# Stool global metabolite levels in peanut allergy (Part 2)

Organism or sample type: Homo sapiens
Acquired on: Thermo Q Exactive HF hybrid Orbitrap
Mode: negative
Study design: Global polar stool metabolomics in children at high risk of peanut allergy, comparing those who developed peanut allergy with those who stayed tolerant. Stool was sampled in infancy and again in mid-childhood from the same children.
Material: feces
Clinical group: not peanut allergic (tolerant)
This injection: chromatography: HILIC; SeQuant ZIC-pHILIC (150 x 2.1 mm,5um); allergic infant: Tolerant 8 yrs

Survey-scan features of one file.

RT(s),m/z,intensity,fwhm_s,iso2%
619,273.0982,4.8e4,17,-
619,115.0392,4.4e4,28,-
620,243.0178,2.7e5,21,-
620,229.0716,2.3e5,16,10
620,146.0451,1.4e5,5,-
620,131.0900,8.8e4,28,-
620,247.0823,7.8e4,24,-
620,138.0489,6.3e4,14,-
622,91.0389,1.7e5,9,-
622,151.0256,8.8e4,6,-
622,117.0742,4.5e4,11,-
623,230.0668,2.7e5,19,-
623,125.0349,1.1e5,25,-
623,123.9013,8.6e4,22,-
623,166.0616,6.3e4,12,-
623,391.0669,5.9e4,19,-
623,135.0445,4.7e4,24,-
626,166.0537,1.4e5,61,-
626,187.1082,6.0e4,18,-
627,246.0617,1.2e5,20,-
627,181.0713,1.1e5,27,-
627,122.0526,9.3e4,15,-
627,289.1228,4.4e4,16,-
628,196.0248,3.0e5,12,-
628,260.0774,1.2e5,17,-
628,209.0452,1.1e5,12,-
628,197.0451,6.6e4,24,-
628,237.0437,5.9e4,12,-
628,332.1463,5.3e4,25,-
630,90.9703,2.3e5,95,-
630,214.0718,1.2e5,25,-
630,232.0824,1.2e5,43,-
630,205.0825,7.4e4,11,-
631,174.0768,2.8e5,15,-
631,349.0927,1.2e5,18,-
631,215.0668,9.6e4,13,-
631,95.9790,6.2e4,43,-
632,144.9748,2.9e5,178,-
632,93.0335,2.6e5,81,-
632,91.0389,1.5e5,9,-
634,340.1512,3.2e5,15,-
634,115.0028,1.9e5,16,-
634,205.0349,1.2e5,16,-
635,281.0877,1.1e5,124,-
635,191.0668,5.9e4,20,-
635,129.0550,5.4e4,23,-
636,272.0624,2.8e5,20,-
636,225.0072,2.5e5,12,-
636,115.0756,9.9e4,48,-
636,154.0268,5.8e4,12,-
636,131.0899,5.7e4,15,-
638,258.1459,1.8e5,15,-
638,176.0560,1.7e5,26,-
638,123.9013,8.2e4,8,-
638,174.0403,5.6e4,19,-
638,301.1880,4.7e4,12,-
638,220.0283,4.7e4,15,-
639,191.0557,3.4e5,16,-
639,203.1034,8.8e4,14,-
640,101.0598,1.7e5,62,-
640,186.0516,6.1e4,18,-
642,143.1070,1.7e5,65,-
643,182.0566,8.4e4,18,-
643,139.0224,4.4e4,14,-
644,194.0818,1.1e5,15,-
646,113.0235,2.4e5,9,-
646,131.0900,6.1e4,16,-
647,270.1096,6.4e4,18,-
647,117.0186,5.2e4,27,-
648,275.1249,1.3e5,20,-
648,222.0982,1.2e5,17,-
648,358.0551,8.1e4,14,-
648,272.0775,6.9e4,27,-
648,95.9792,6.0e4,46,-
648,226.0717,4.5e4,51,-
650,284.1251,7.6e4,19,-
650,128.5263,5.9e4,17,-
650,123.9014,5.7e4,13,-
650,141.0161,4.9e4,16,-
650,218.0778,4.8e4,20,-
651,329.1029,2.8e5,18,-
651,242.1143,9.1e4,17,-
651,328.1248,8.9e4,13,-
651,299.0340,8.9e4,13,-
651,240.0510,7.5e4,23,-
651,220.0823,6.1e4,21,-
651,151.0256,5.5e4,10,-
651,253.0464,5.2e4,19,-
651,131.0706,4.9e4,20,-
651,89.0079,4.4e4,41,-
653,196.0610,2.6e5,15,-
653,250.0929,1.5e5,19,-
653,262.0931,1.1e5,34,-
653,343.0604,1.1e5,15,-
653,209.0563,1.0e5,15,-
653,125.0349,8.1e4,19,-
653,442.1563,6.5e4,16,-
653,308.1614,6.2e4,19,-
653,72.0079,6.2e4,14,-
653,155.0092,5.7e4,12,-
